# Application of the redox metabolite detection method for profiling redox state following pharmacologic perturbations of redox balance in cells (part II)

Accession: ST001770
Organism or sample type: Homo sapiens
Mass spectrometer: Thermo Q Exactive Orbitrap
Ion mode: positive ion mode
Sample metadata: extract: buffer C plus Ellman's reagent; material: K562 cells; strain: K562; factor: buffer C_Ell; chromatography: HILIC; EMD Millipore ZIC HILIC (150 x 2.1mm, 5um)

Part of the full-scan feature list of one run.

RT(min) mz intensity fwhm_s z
1.79 304.175 1.2e6 11 -
1.82 428.021 4.6e6 11 -
1.82 692.556 3.0e6 23 -
1.82 470.067 1.7e6 11 -
1.82 184.073 1.6e6 23 -
1.82 474.008 1.4e6 8 -
1.82 811.664 1.3e6 19 1
1.86 524.371 5.0e6 17 1
1.89 522.355 4.4e6 19 1
1.89 288.289 1.7e6 21 1
1.89 813.681 1.3e6 38 1
1.93 496.339 8.1e6 19 1
1.93 217.107 1.3e6 8 -
1.93 228.195 1.3e6 21 -
1.93 113.060 1.2e6 15 -
1.96 162.038 7.3e6 6 -
1.96 84.508 3.9e6 13 -
2.00 335.105 3.9e8 11 1
2.00 380.163 3.6e8 11 1
2.00 176.070 9.1e7 6 1
2.00 408.194 2.0e7 11 1
2.00 114.037 1.4e7 6 -
2.00 161.046 1.4e7 11 -
2.00 357.087 1.1e7 11 1
2.00 352.131 9.9e6 11 1
2.00 691.184 6.8e6 8 -
2.00 373.061 4.0e6 8 1
2.00 307.110 3.8e6 11 1
2.00 189.069 2.0e6 11 -
2.00 160.049 1.4e6 8 -
2.00 149.059 1.4e6 11 -
2.00 160.035 1.3e6 11 -
2.03 114.037 1.1e7 6 -
2.03 335.088 2.6e6 11 -
2.03 300.289 1.2e6 21 -
2.07 343.294 2.1e6 13 1
2.10 309.126 2.1e7 11 1
2.10 388.253 1.7e6 9 -
2.14 344.227 1.9e6 9 -
2.21 160.042 2.2e7 6 -
2.21 124.087 5.7e6 41 1
2.21 300.201 1.9e6 9 -
2.21 283.174 1.2e6 9 -
2.25 74.096 2.7e7 9 -
2.25 573.236 9.7e6 9 1
2.25 528.179 9.4e6 9 1
2.25 239.148 4.3e6 9 -
2.25 353.115 2.8e6 6 1
2.25 84.509 1.9e6 22 -
2.25 284.206 1.3e6 6 -
2.25 180.102 1.3e6 11 -
2.36 195.122 4.7e6 15 1
2.39 74.096 2.9e7 9 -
2.46 74.096 2.4e7 9 -
2.46 160.075 1.7e6 13 1
2.57 74.096 2.5e7 11 -
2.68 194.081 4.9e6 17 1
2.68 151.096 4.1e6 13 1
2.68 239.138 2.0e6 24 1
2.68 355.063 1.3e6 15 1
2.72 74.096 2.5e7 13 -
2.75 298.096 4.1e7 15 1
2.75 124.087 4.1e6 11 -
2.75 136.061 1.5e6 15 -
2.75 130.086 1.3e6 17 -
2.82 79.019 2.5e6 15 -
2.93 74.096 2.7e7 13 -
2.97 79.021 5.1e8 6 1
2.97 284.196 1.3e6 80 -
3.00 79.021 6.2e8 9 1
3.00 157.035 1.8e7 11 1
3.00 80.024 1.5e7 13 1
3.00 146.165 1.4e6 50 -
3.04 123.055 4.7e7 11 1
3.04 167.093 3.7e6 6 1
3.04 417.020 1.3e6 15 1
3.08 246.169 4.3e7 13 1
3.11 74.096 2.6e7 9 -
3.11 118.086 1.6e6 97 -
3.15 144.982 1.4e6 19 -
3.18 355.063 2.5e7 15 1
3.29 74.096 2.0e7 15 -
3.33 477.949 5.8e6 30 1
3.33 505.981 1.5e6 28 1
3.44 79.021 2.5e7 21 -
3.44 74.096 1.9e7 17 -
3.47 124.087 4.2e6 11 -
3.47 185.092 2.5e6 19 1
3.51 353.116 1.6e7 30 -
3.51 152.070 3.7e6 6 -
3.51 377.145 1.9e6 21 1
3.54 309.126 1.7e6 30 1
3.54 137.046 1.3e6 17 -
3.58 232.154 3.1e7 17 1
3.58 152.070 8.4e6 11 1
3.58 354.119 2.9e6 30 1
3.61 170.081 8.6e7 13 1
3.61 74.096 1.6e7 9 -
3.68 474.008 5.4e7 26 1
3.68 74.096 1.5e7 23 -
3.68 79.021 1.0e7 9 -
3.68 873.920 3.2e6 21 -
3.68 875.917 1.2e6 19 1
3.72 878.875 6.4e6 21 1
3.75 168.065 4.9e6 13 1
3.75 150.055 1.9e6 13 1
3.79 445.977 2.1e8 30 1
3.79 450.932 2.0e7 23 1
3.79 466.906 3.7e6 26 1
3.79 410.940 2.2e6 28 1
3.83 846.903 2.5e6 13 1
3.86 446.009 1.3e6 30 -
3.86 446.003 1.2e6 25 -
3.90 335.105 7.4e7 34 1
4.04 74.096 1.0e7 30 -
4.18 136.062 1.7e6 6 -
4.39 442.036 1.4e7 42 1
4.43 218.138 8.2e6 17 1
4.50 117.085 6.3e6 8 1
4.50 414.034 4.5e6 40 -
4.53 114.066 3.4e7 15 1
4.57 414.042 2.0e6 40 -
4.60 810.979 4.5e6 38 1
4.60 414.028 3.1e6 34 -
4.67 414.005 7.7e8 40 1
4.67 220.117 1.4e8 23 1
4.67 809.976 1.4e7 38 -
4.67 378.968 6.9e6 40 1
4.67 202.107 3.1e6 25 1
4.67 121.084 2.6e6 6 -
4.67 417.996 1.2e6 32 -
4.67 184.097 1.2e6 21 -
4.71 245.095 8.1e6 13 1
4.74 353.116 1.8e8 13 1
4.74 198.087 2.4e7 11 1
4.74 309.126 2.0e7 11 1
4.74 74.096 7.7e6 28 -
4.74 687.213 5.7e6 15 1
4.74 103.054 3.7e6 6 -
4.74 160.042 3.2e6 13 -
4.74 79.021 2.4e6 36 -
4.78 166.086 2.7e8 11 1
4.78 120.081 1.7e8 13 1
4.78 562.057 5.8e6 15 1
4.78 172.106 4.5e6 15 -
4.78 149.060 3.1e6 13 1
4.78 126.101 2.4e6 13 -
4.78 398.976 2.1e6 13 -
4.78 131.049 1.9e6 15 1
4.78 337.030 1.4e6 28 -
4.78 118.065 1.3e6 11 -
4.81 176.113 1.2e7 13 -
4.81 129.104 5.8e6 11 -
4.81 171.076 3.2e6 15 1
4.89 815.935 2.9e6 38 -
4.89 146.081 1.4e6 15 -
4.89 118.086 1.4e6 17 -
4.99 418.961 2.3e7 38 1
4.99 814.932 8.4e6 38 -
4.99 124.087 3.9e6 40 -
4.99 434.935 2.8e6 43 1
4.99 294.154 2.1e6 23 1
4.99 816.930 1.8e6 43 1
5.13 112.050 2.6e6 19 1
5.21 133.105 1.7e6 6 -
5.24 141.066 3.1e6 23 1
5.24 528.074 2.6e6 17 1
5.24 142.062 1.5e6 15 -
5.28 74.096 8.2e6 21 -
5.31 86.096 6.3e7 9 1
5.31 209.092 6.4e6 15 1
5.31 836.913 2.0e6 23 1
5.31 192.065 2.0e6 15 1
5.31 761.586 1.4e6 49 1
5.31 132.097 1.3e6 15 -
5.31 132.108 1.2e6 9 -
5.35 132.102 2.2e8 15 1
5.35 139.119 3.8e6 17 -
5.35 171.113 3.5e6 110 -
5.35 144.102 1.2e6 15 -
5.35 203.103 1.2e6 26 1
5.38 86.096 6.4e7 6 -
5.38 132.097 1.7e6 9 -
5.45 86.096 3.5e7 9 -
5.56 162.076 4.6e6 9 -
5.60 204.123 1.3e8 17 1
5.60 146.165 1.2e6 28 -
5.67 74.096 8.2e6 26 -
5.70 86.096 6.4e7 19 -
5.70 162.076 9.3e6 13 1
5.70 130.086 1.6e6 11 1
5.78 86.096 6.4e7 11 1
5.81 132.102 1.8e8 15 1
5.81 133.105 1.2e7 15 1
5.81 139.119 3.3e6 17 -
5.81 127.061 3.3e6 11 -
5.85 118.086 2.4e8 9 1
5.85 130.159 2.5e6 81 1
5.85 132.107 1.2e6 11 -
5.88 119.089 1.4e7 15 1
